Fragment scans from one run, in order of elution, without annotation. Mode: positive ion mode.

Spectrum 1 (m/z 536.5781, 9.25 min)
m/z	intensidad (%)
113.927	6
124.998	10
129.094	9
146.113	8
184.072	7
210.034	8
216.145	6
257.097	10
264.268	7
264.315	5
266.271	10
268.305	6
282.278	7
283.285	6
284.294	15
285.298	21
299.304	9
310.837	7
352.840	10
354.372	10
359.303	8
386.097	8
393.238	6
404.869	7
443.286	7
474.776	7
492.062	8
492.560	7
494.441	10
495.379	9
499.284	5
500.360	6
522.536	12
534.573	10
534.729	6
536.577	100

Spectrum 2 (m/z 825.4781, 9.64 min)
m/z	intensidad (%)
125.127	10
137.127	9
146.978	10
162.106	9
162.960	8
184.074	100
185.076	14
206.059	10
207.999	9
264.263	11
284.000	8
305.978	72
306.981	15
307.045	10
309.975	8
323.227	9
355.225	9
439.242	8
537.373	9
551.501	10
618.551	8
625.348	8
639.496	19
641.504	9
644.501	8
667.476	9
687.629	11
697.629	9
725.553	11
756.556	9
757.570	11
770.503	10
782.479	8
823.523	8
823.658	13
825.482	19

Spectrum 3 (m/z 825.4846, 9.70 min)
m/z	intensidad (%)
146.978	8
162.947	6
184.072	100
186.078	7
206.055	7
264.260	7
266.990	7
288.109	6
288.975	10
290.279	7
303.980	6
305.331	8
305.981	89
306.280	7
306.980	20
307.982	12
316.233	7
441.237	8
537.623	9
551.516	7
605.545	8
625.518	9
648.626	6
685.596	10
688.626	6
698.481	8
709.483	7
723.520	9
725.568	9
749.816	6
765.536	7
766.569	11
767.528	8
770.477	9
807.686	8
825.486	25

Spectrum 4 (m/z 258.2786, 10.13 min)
m/z	intensidad (%)
105.035	9
107.074	20
115.050	9
128.044	13
132.065	16
138.097	20
142.061	10
146.062	43
146.091	12
147.069	31
158.062	12
158.092	15
161.022	14
161.096	10
161.992	8
162.092	18
163.105	13
169.079	10
175.062	100
175.087	10
175.124	19
177.168	6
187.096	16
188.072	39
189.074	12
200.071	12
202.088	17
211.121	9
213.119	11
215.129	9
217.125	9
218.113	7
218.133	17
219.095	9
239.141	12
245.124	12

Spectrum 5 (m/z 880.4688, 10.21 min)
m/z	intensidad (%)
104.107	15
162.123	17
173.127	11
184.074	20
207.995	14
208.894	15
214.097	15
233.211	13
268.009	14
283.032	16
284.009	17
285.006	16
288.189	12
288.976	12
291.017	15
304.997	14
305.979	100
306.923	12
308.995	11
314.156	13
356.214	12
377.225	14
387.287	11
389.187	16
478.345	11
565.277	17
576.494	14
592.243	11
603.549	13
627.511	12
749.512	12
753.584	12
781.544	11
784.587	13
824.663	13
880.478	17

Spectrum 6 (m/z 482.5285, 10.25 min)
m/z	intensidad (%)
85.103	14
95.087	6
98.057	7
103.852	11
156.186	8
160.010	8
165.091	9
188.041	10
212.241	8
226.246	7
231.255	8
254.285	27
255.286	9
256.268	6
256.297	8
258.279	7
268.302	8
282.272	6
282.308	12
291.079	8
300.064	8
306.138	6
350.089	10
359.382	8
402.197	6
426.206	8
436.490	8
446.002	7
464.512	8
465.513	8
466.535	8
479.095	6
480.084	7
480.550	100
480.685	7
482.528	69

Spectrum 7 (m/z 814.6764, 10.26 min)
m/z	intensidad (%)
86.094	5
97.905	5
99.083	4
124.994	4
146.979	7
147.011	5
175.126	4
176.141	4
184.073	100
184.102	4
185.079	12
191.181	4
193.145	4
207.998	5
241.178	4
252.268	10
255.159	4
264.267	22
291.001	4
296.192	4
308.151	4
391.285	4
469.127	4
549.471	4
605.530	6
606.548	4
616.596	10
617.609	6
618.617	5
619.626	6
628.641	4
758.580	4
793.602	4
796.661	5
810.581	4
811.524	4

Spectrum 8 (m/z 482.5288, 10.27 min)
m/z	intensidad (%)
74.967	12
97.096	15
102.075	14
151.098	16
203.137	9
223.046	11
226.210	12
226.251	9
230.251	11
242.278	11
244.253	12
252.299	8
254.276	19
255.292	35
257.067	9
258.279	12
266.981	14
282.275	8
283.000	11
283.314	11
286.310	9
294.133	10
311.349	12
341.998	9
376.215	13
402.197	8
414.351	10
438.185	9
440.385	12
465.521	10
465.532	16
479.291	9
479.809	10
480.336	9
480.550	100
482.529	60

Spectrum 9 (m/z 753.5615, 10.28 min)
m/z	intensidad (%)
95.085	5
104.006	5
118.089	4
120.968	5
121.101	4
123.114	5
146.985	8
164.009	5
173.169	5
184.073	100
190.151	5
200.116	6
261.166	5
266.244	5
339.287	4
361.273	11
363.273	4
383.258	5
393.285	4
421.376	4
437.279	5
482.346	5
570.507	4
573.496	4
589.548	4
610.485	4
612.485	4
617.517	5
642.989	4
666.489	6
666.534	4
694.524	4
695.439	4
695.518	4
697.484	9
722.477	4

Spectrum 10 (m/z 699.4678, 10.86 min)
m/z	intensidad (%)
104.110	8
106.961	8
119.087	8
120.966	7
133.084	8
184.073	100
190.020	7
207.194	6
213.017	9
226.949	7
233.185	9
236.102	9
264.276	8
281.290	6
294.208	8
325.286	6
333.210	7
335.271	9
337.279	7
339.297	6
369.349	8
406.237	6
439.339	8
541.705	9
568.322	7
598.463	8
599.504	6
600.517	6
631.403	9
641.541	9
643.507	6
644.674	6
695.605	8
695.644	11
695.757	7
696.643	11

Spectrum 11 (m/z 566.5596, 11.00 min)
m/z	intensidad (%)
95.083	13
132.996	13
172.931	12
173.855	11
184.889	16
226.949	12
228.975	12
236.232	14
247.244	11
249.054	12
252.268	21
254.248	12
264.269	100
265.268	23
267.276	13
269.103	12
281.295	24
282.280	84
283.279	26
284.292	14
285.303	11
287.900	13
292.307	11
299.301	14
300.289	22
306.833	11
309.321	34
309.356	15
310.308	69
310.367	14
311.310	17
327.334	21
328.337	12
334.158	13
520.584	22
522.561	13

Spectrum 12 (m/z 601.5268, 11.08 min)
m/z	intensidad (%)
120.011	20
125.085	22
139.078	14
149.069	12
158.965	15
165.162	14
166.094	13
169.990	19
177.111	19
184.889	12
205.102	19
226.949	29
233.033	15
236.123	16
240.068	12
263.175	14
288.960	18
295.061	12
304.016	12
313.017	13
357.011	13
400.285	13
406.305	17
481.508	12
485.981	20
515.569	13
518.525	14
532.473	12
552.997	16
557.578	14
581.568	16
584.544	17
598.552	12
598.622	20
599.728	14
601.526	100

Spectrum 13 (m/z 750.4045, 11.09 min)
m/z	intensidad (%)
86.095	12
117.091	14
120.965	22
137.108	14
137.148	12
164.011	21
184.072	75
185.075	15
208.002	16
284.909	11
286.263	14
337.279	12
361.268	17
419.306	13
439.355	14
439.389	12
487.318	14
494.559	13
507.449	12
540.420	12
601.393	12
605.545	18
606.548	28
607.503	11
609.533	22
611.546	20
615.492	15
617.570	15
667.478	14
709.379	100
710.379	35
710.515	12
711.379	62
712.374	17
748.510	19
748.781	13

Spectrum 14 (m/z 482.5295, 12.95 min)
m/z	intensidad (%)
86.107	12
142.102	13
145.032	11
158.961	9
161.025	17
161.967	10
168.896	10
203.046	11
212.241	11
228.233	8
230.246	19
241.271	8
254.284	50
255.312	9
256.297	9
258.276	16
259.285	12
271.326	11
282.299	14
284.326	9
303.137	10
337.112	11
373.215	11
377.262	12
399.090	11
402.220	9
421.206	12
441.300	8
442.688	9
464.516	19
465.519	10
466.531	9
480.239	10
480.550	100
480.651	11
482.530	100

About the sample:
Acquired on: maXis
Study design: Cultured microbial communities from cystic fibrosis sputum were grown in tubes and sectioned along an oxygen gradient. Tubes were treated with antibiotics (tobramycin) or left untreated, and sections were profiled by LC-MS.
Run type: blank
Data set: 3D WinCF Tubes
